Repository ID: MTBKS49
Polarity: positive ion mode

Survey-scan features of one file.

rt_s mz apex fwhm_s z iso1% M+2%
12 186.967 1.8e2 7 - - -
27 186.968 1.8e2 16 - - -
39 186.969 1.8e2 7 - - -
43 416.877 2.2e2 5 - - -
43 400.902 2.1e2 6 - - -
43 432.853 1.5e2 4 - - -
44 312.919 2.6e2 6 1 31 43
44 328.894 7.3e2 6 1 19 20
44 556.853 3.2e2 5 1 53 65
44 398.902 2.6e2 5 - - -
44 151.036 2.1e2 6 - - -
44 688.799 1.5e2 4 - - -
44 426.898 1.5e2 5 - - -
44 114.989 1.5e2 6 - - -
45 198.930 1.5e3 4 - - -
45 458.849 1.5e3 5 1 26 24
45 344.870 8.8e2 5 - - -
45 474.827 8.8e2 4 1 10 -
45 125.982 8.2e2 7 - - -
45 223.985 7.9e2 6 - - -
45 442.874 7.7e2 5 1 36 36
45 588.808 7.3e2 4 1 29 -
45 572.831 6.7e2 5 1 40 43
45 112.007 4.7e2 6 - - -
45 199.942 4.6e2 5 - - -
45 200.939 4.5e2 6 - - -
45 604.788 3.0e2 4 - - -
45 239.966 2.8e2 6 - - -
45 702.789 2.6e2 4 - - -
45 414.878 2.5e2 5 1 36 -
45 128.020 2.5e2 7 - - -
45 590.816 2.2e2 5 - - -
45 704.788 1.4e2 4 1 71 -
45 528.857 1.4e2 4 - - -
45 129.036 1.4e2 5 - - -
45 214.909 1.5e3 5 - - -
45 109.998 1.1e3 5 - - -
45 182.958 8.9e2 6 - - -
45 111.011 4.4e2 7 - - -
45 184.960 3.8e2 5 - - -
45 183.963 3.2e2 5 - - -
45 225.986 3.0e2 6 1 21 -
45 224.990 3.0e2 6 - - -
45 216.949 2.2e2 5 - - -
45 686.809 1.8e2 4 - - -
46 146.165 3.4e2 5 - - -
47 236.904 3.2e2 2 - - -
47 518.806 2.1e2 2 - - -
47 366.861 2.0e2 2 - - -
47 382.836 1.8e2 2 - - -
48 338.841 5.0e2 2 - - -
48 534.783 3.9e2 2 - - -
48 321.866 2.9e2 2 - - -
48 536.785 1.9e2 2 - - -
48 212.841 1.4e2 2 - - -
49 381.077 3.6e2 5 - - -
50 139.914 1.2e3 4 - - -
50 341.814 5.6e2 3 - - -
50 543.717 4.3e2 3 - - -
50 644.667 4.2e2 4 - - -
50 442.765 3.9e2 4 - - -
50 606.703 3.7e2 3 - - -
50 646.666 2.5e2 4 - - -
50 141.913 2.1e2 3 - - -
50 545.717 2.0e2 4 - - -
50 343.813 1.8e2 4 - - -
50 590.729 1.7e2 4 - - -
50 608.704 1.7e2 3 - - -
50 709.657 1.5e2 3 - - -
50 792.634 1.4e2 4 - - -
50 130.047 5.1e2 11 1 7 -
50 147.075 3.4e2 9 - - -
50 404.801 2.3e2 4 - - -
51 104.101 8.8e2 10 - - -
51 505.754 2.5e2 4 - - -
51 120.065 1.8e2 10 - - -
51 105.112 1.4e2 6 - - -
51 148.060 3.6e2 11 - - -
51 219.024 3.3e2 6 1 10 -
52 455.111 9.1e2 4 - - -
53 353.081 4.2e2 2 1 15 -
54 323.070 1.5e2 2 - - -
54 482.024 2.7e2 2 - - -
55 543.126 1.2e3 3 1 20 12
55 383.076 5.9e2 4 - - -
55 499.951 3.4e2 3 - - -
55 263.014 2.5e2 5 1 10 -
55 513.961 1.6e3 4 1 18 35
55 462.003 1.6e2 6 - - -
55 497.988 1.4e2 4 - - -
56 396.047 1.4e3 6 1 19 25
56 476.004 9.3e2 7 - - -
56 478.003 2.4e2 7 - - -
56 937.013 1.5e2 7 1 44 53
56 346.047 1.5e2 3 - - -
57 177.039 2.0e2 4 - - -
57 783.094 1.5e2 5 - - -
57 308.086 9.0e2 6 1 18 8
57 141.018 1.5e2 6 - - -
58 745.137 1.8e2 5 1 31 30
58 118.087 1.4e2 4 - - -
58 196.042 1.0e3 5 1 13 12
58 818.116 4.3e2 7 1 37 28
58 951.007 2.1e2 6 1 39 -
58 477.010 1.8e2 5 - - -
58 935.027 1.7e2 7 1 50 -
58 557.111 1.6e2 5 - - -
59 358.093 1.1e3 5 1 17 15
59 116.069 3.4e2 9 1 11 -
59 585.107 3.2e2 6 1 27 21
59 802.137 2.8e2 7 1 51 55
59 834.093 2.0e2 5 1 52 -
59 146.064 1.4e2 7 - - -
59 836.091 2.5e2 5 - - -
59 968.975 1.9e2 4 1 42 -
59 146.062 1.5e2 7 - - -
60 460.023 1.8e2 8 1 36 -
70 324.968 2.8e2 5 1 10 -
70 231.975 1.6e2 10 - - -
71 322.967 1.5e2 5 - - -
75 177.038 3.6e2 6 - - -
75 141.016 2.3e2 5 - - -
75 141.959 2.0e2 26 - - -
78 348.068 2.7e2 3 - - -
78 118.085 2.7e2 4 - - -
78 479.955 2.4e2 2 - - -
81 184.985 1.5e2 25 - - -
84 143.959 2.1e2 24 - - -
87 308.078 2.2e3 9 - - -
87 309.092 5.1e2 10 - - -
87 179.048 2.4e2 9 1 11 9
87 310.087 2.4e2 9 1 14 -
89 482.105 2.5e2 5 1 20 10
89 289.977 1.4e2 9 - - -
90 440.979 2.0e2 5 - - -
91 686.000 3.2e2 7 1 27 55
91 682.992 2.0e2 6 1 67 -
93 146.063 2.2e2 8 - - -
93 196.042 1.2e3 6 - - -
93 358.094 9.8e2 5 1 17 13
93 396.052 3.4e2 5 - - -
93 931.020 2.7e2 4 1 33 63
93 476.004 2.6e2 6 1 22 28
94 491.972 4.2e2 7 1 25 -
94 411.009 3.3e2 7 1 35 -
94 198.042 1.6e2 6 - - -
94 928.010 1.5e2 4 1 73 60
94 493.971 7.6e2 7 1 19 50
94 460.023 2.0e2 7 1 32 -
95 968.979 2.3e2 5 1 36 86
98 215.956 1.7e2 9 - - -
99 326.966 1.4e2 10 1 21 -
100 213.963 3.3e2 13 1 10 -
100 254.989 3.4e2 12 1 15 -
100 228.966 2.1e2 11 - - -
101 256.969 3.4e2 13 - - -
101 211.964 1.6e2 11 - - -
107 332.131 4.4e2 3 1 18 -
109 215.979 1.7e2 6 - - -
110 182.080 1.9e2 5 1 14 -
114 132.100 4.3e2 5 1 16 -
116 268.103 1.7e2 4 1 18 -
127 180.088 1.7e2 4 1 12 -
128 245.930 2.5e2 6 - - -
128 336.928 1.4e2 5 - - -
129 144.008 2.3e2 5 - - -
129 241.935 1.4e2 6 - - -
129 286.930 1.4e2 5 - - -
129 141.995 1.2e3 4 - - -
129 112.014 4.1e2 5 - - -
129 382.932 3.8e2 5 - - -
129 142.297 3.0e2 3 - - -
129 143.008 2.5e2 5 - - -
129 239.463 2.4e2 5 - - -
129 240.464 2.2e2 5 - - -
129 401.925 2.0e2 5 - - -
129 377.932 1.8e2 5 - - -
129 372.906 1.8e2 6 1 23 85
129 142.351 1.7e2 4 - - -
129 292.940 1.7e2 5 - - -
129 163.992 1.4e2 5 - - -
129 286.934 1.4e2 7 - - -
130 338.926 9.5e2 4 1 9 51
130 381.924 5.6e2 5 - - -
130 384.932 5.2e2 5 1 12 54
130 243.933 3.3e2 6 - - -
130 124.982 2.1e2 5 - - -
136 146.062 1.5e2 6 1 17 8
140 226.069 3.6e2 3 - - -
149 166.082 6.9e2 5 - - -
149 120.080 4.4e2 4 1 12 -
150 240.042 1.4e3 3 - - -
150 241.052 2.6e2 4 - - -
154 384.114 2.5e2 4 1 26 7
158 220.117 2.8e2 3 - - -
158 158.962 1.7e2 50 - - -
162 206.044 1.7e2 3 - - -
167 536.020 2.9e2 4 1 17 60
167 400.144 2.6e2 5 1 19 14
167 192.141 2.4e2 3 - - -
167 319.126 2.2e2 3 - - -
167 220.083 1.7e2 4 - - -
167 534.022 1.5e2 5 - - -
168 238.092 3.2e2 4 1 15 -
168 188.111 2.7e2 4 1 15 6
168 453.055 1.5e2 4 1 27 -
171 319.134 3.2e2 4 1 20 10
171 353.074 1.6e2 3 - - -
171 350.065 1.5e2 3 - - -
172 335.109 1.8e2 4 - - -
175 288.001 1.9e2 4 1 14 -
175 246.973 1.7e2 4 - - -
175 437.018 1.6e2 3 - - -
177 115.965 2.0e2 50 - - -
178 100.508 1.8e2 49 - - -
180 485.120 1.6e2 3 1 25 -
182 477.977 9.9e2 6 - - -
182 395.015 2.4e2 6 - - -
182 479.975 5.5e2 6 - - -
183 324.091 7.5e2 4 1 19 14
183 162.040 4.2e2 5 1 11 -
183 132.048 3.0e2 4 1 10 6
183 475.979 2.5e2 5 - - -
183 763.158 1.5e2 3 - - -
183 342.100 1.0e3 4 1 19 -
183 180.049 9.1e2 4 1 13 14
183 536.127 3.9e2 4 1 23 22
183 478.984 2.2e2 6 - - -
183 374.076 1.7e2 4 - - -
183 114.038 1.5e2 4 - - -
184 481.974 1.5e2 6 1 22 24
185 802.121 4.0e2 3 1 33 54
188 188.069 4.1e2 3 - - -
188 205.095 2.8e2 4 1 13 -
189 413.139 1.5e2 3 - - -
191 143.960 1.4e2 13 1 7 44
192 158.962 1.6e2 14 - - -
193 115.965 2.0e2 14 - - -
197 100.508 2.0e2 14 - - -
198 550.037 6.0e2 5 1 22 55
198 548.036 3.7e2 5 - - -
198 234.098 2.4e2 6 - - -
198 467.073 2.2e2 5 1 28 -
198 963.188 1.8e2 3 - - -
199 907.272 1.3e3 3 1 39 34
199 1043.149 4.3e2 3 1 36 61
199 987.228 3.1e2 3 1 41 -
199 308.028 2.1e2 4 - - -
199 798.129 1.9e2 3 - - -
199 470.081 1.6e2 4 - - -
199 1041.145 1.5e2 3 - - -
199 415.164 9.6e2 3 - - -
199 381.139 6.7e2 4 1 22 -
199 253.111 6.6e2 3 - - -
199 416.161 5.9e2 3 - - -
199 254.106 4.9e2 3 - - -
199 184.115 3.9e2 3 - - -
199 203.129 3.1e2 3 - - -
199 494.118 2.1e2 3 1 17 -
199 185.122 1.8e2 3 - - -
199 204.124 1.4e2 3 - - -
199 138.129 1.4e2 3 - - -
200 862.224 3.3e2 4 1 34 26
200 998.096 1.6e2 3 1 40 67
201 207.057 6.1e2 4 1 16 9
201 130.065 4.7e2 4 1 15 -
201 369.109 3.7e2 3 1 22 -
201 504.987 3.4e2 5 1 17 55
205 249.086 3.2e2 2 1 14 -
210 158.962 1.6e2 87 1 14 -
221 741.216 9.2e3 3 1 35 9
221 595.160 3.1e3 3 1 30 9
221 433.107 1.9e3 3 - - -
221 434.116 5.1e2 3 1 19 -
221 769.174 3.5e2 3 2 78 -
221 797.143 3.2e2 3 1 37 52
221 763.202 2.2e2 3 1 41 -
221 651.084 1.9e2 3 1 30 43
221 1539.363 1.8e2 3 - - -
221 197.050 1.6e2 3 - - -
221 440.148 2.1e2 3 1 27 -
221 530.059 1.6e2 3 - - -
226 207.065 2.0e2 3 - - -
228 308.111 2.2e2 3 - - -
228 469.157 2.2e2 3 1 37 -
228 456.150 2.2e2 3 1 17 -
230 330.028 4.2e2 3 1 18 53
232 532.997 1.7e2 3 1 27 -
232 399.118 9.7e2 3 1 21 8
232 160.073 7.0e2 3 - - -
232 237.067 6.4e2 3 1 17 -
232 534.995 5.3e2 3 1 24 51
232 319.142 3.9e2 2 - - -
235 291.173 1.7e2 3 1 20 -
237 207.136 5.1e2 3 1 20 -
237 409.181 1.5e2 3 - - -
243 757.218 1.6e2 3 1 46 -
245 382.142 3.1e2 3 - - -
246 303.139 1.6e2 3 1 17 -
246 172.095 3.2e2 4 - - -
246 554.172 1.7e2 3 - - -
247 218.102 1.7e2 3 - - -
248 709.057 1.4e2 3 - - -
248 193.046 9.6e2 4 1 12 -
248 380.022 2.3e2 3 - - -
248 194.054 1.6e2 4 1 16 -
248 231.975 1.4e2 4 - - -
251 236.178 9.3e2 2 - - -
251 235.550 4.4e2 2 - - -
251 235.619 2.6e2 3 - - -
252 595.154 7.2e3 3 - - -
252 596.168 2.5e3 3 1 26 6
252 433.109 1.1e3 3 1 25 -
252 623.119 2.0e2 3 2 59 -
253 973.213 2.4e2 2 - - -
253 701.183 2.1e2 5 - - -
253 231.051 1.7e2 5 - - -
253 975.200 1.5e2 3 - - -
253 379.053 2.5e2 4 - - -
253 340.159 2.0e2 3 - - -
253 345.113 1.9e2 2 - - -
253 701.176 1.8e2 4 - - -
253 231.049 1.7e2 3 - - -
257 443.297 1.9e2 3 1 20 -
262 143.960 1.6e2 87 - - -
264 383.144 1.1e3 3 1 40 -
264 160.043 2.1e2 3 - - -
264 365.116 1.8e2 2 - - -
264 206.081 1.6e2 3 - - -
264 233.092 1.4e2 3 - - -
269 207.137 4.3e2 3 - - -
269 225.148 1.8e2 3 - - -
272 347.165 4.2e2 3 1 20 -
272 342.211 1.7e2 3 - - -
273 433.097 4.5e3 2 - - -
273 580.171 3.6e3 4 1 25 5
273 434.115 1.4e3 4 1 22 4
273 530.058 4.6e2 4 1 31 57
273 1213.256 3.6e2 3 1 62 56
273 676.118 3.3e2 4 1 37 51
273 1067.200 2.3e2 3 1 51 57
273 287.053 2.3e2 4 - - -
273 1791.416 2.2e2 2 1 65 -
273 528.057 1.9e2 5 1 29 -
273 571.085 1.9e2 4 1 27 55
273 1211.253 1.5e2 3 1 54 -
273 717.144 1.4e2 4 1 34 61
273 674.111 1.4e2 4 1 48 -
273 681.100 1.6e2 5 1 37 -
276 503.188 2.0e2 3 - - -
282 115.965 2.3e2 87 - - -
284 346.998 2.6e2 4 - - -
284 348.993 1.4e2 4 - - -
285 355.114 3.3e2 4 1 25 -
285 409.182 1.5e2 3 - - -
289 903.145 2.0e2 3 1 42 55
290 805.132 2.4e2 3 - - -
290 373.073 1.9e2 4 - - -
290 431.116 1.8e2 3 1 19 18
290 695.148 1.8e2 3 1 43 -
290 807.117 1.7e2 4 - - -
290 547.143 1.4e2 4 1 26 -
290 647.123 1.3e3 3 1 30 10
290 340.074 1.2e3 4 - - -
290 1077.165 1.2e3 4 1 48 51
290 225.071 9.4e2 4 - - -
290 208.072 9.1e2 7 1 17 -
290 341.084 6.7e2 4 1 22 -
290 1075.163 6.0e2 3 1 58 -
290 339.068 6.0e2 4 - - -
290 207.478 5.5e2 3 - - -
290 703.148 5.4e2 4 1 36 19
290 323.074 5.1e2 3 1 16 -
290 175.037 5.1e2 4 - - -
290 319.026 4.5e2 3 1 21 -
290 1417.249 3.6e2 4 1 65 65
290 355.060 3.3e2 3 - - -
290 681.162 2.7e2 3 1 35 -
290 207.287 2.5e2 2 - - -
290 679.149 2.1e2 3 1 54 -
290 1070.162 2.1e2 4 1 63 33
290 1415.252 2.0e2 2 1 64 -
290 226.082 1.5e2 4 - - -
291 207.044 2.0e3 2 - - -
291 208.071 9.3e2 5 - - -
291 655.216 1.9e2 3 - - -
291 395.029 2.0e2 4 - - -
292 394.040 4.1e2 6 - - -
292 438.031 3.3e2 8 - - -
292 353.016 2.4e2 6 - - -
292 396.038 2.0e2 6 - - -
292 440.028 1.4e2 8 1 33 20
293 231.976 2.4e2 8 - - -
293 182.190 3.6e2 4 1 16 -
293 561.158 2.4e2 4 1 30 -
295 737.082 3.8e3 3 1 32 41
295 207.050 1.9e3 3 - - -
295 735.085 1.3e3 3 1 36 -
295 363.066 7.2e2 4 1 18 -
295 225.074 6.4e2 4 - - -
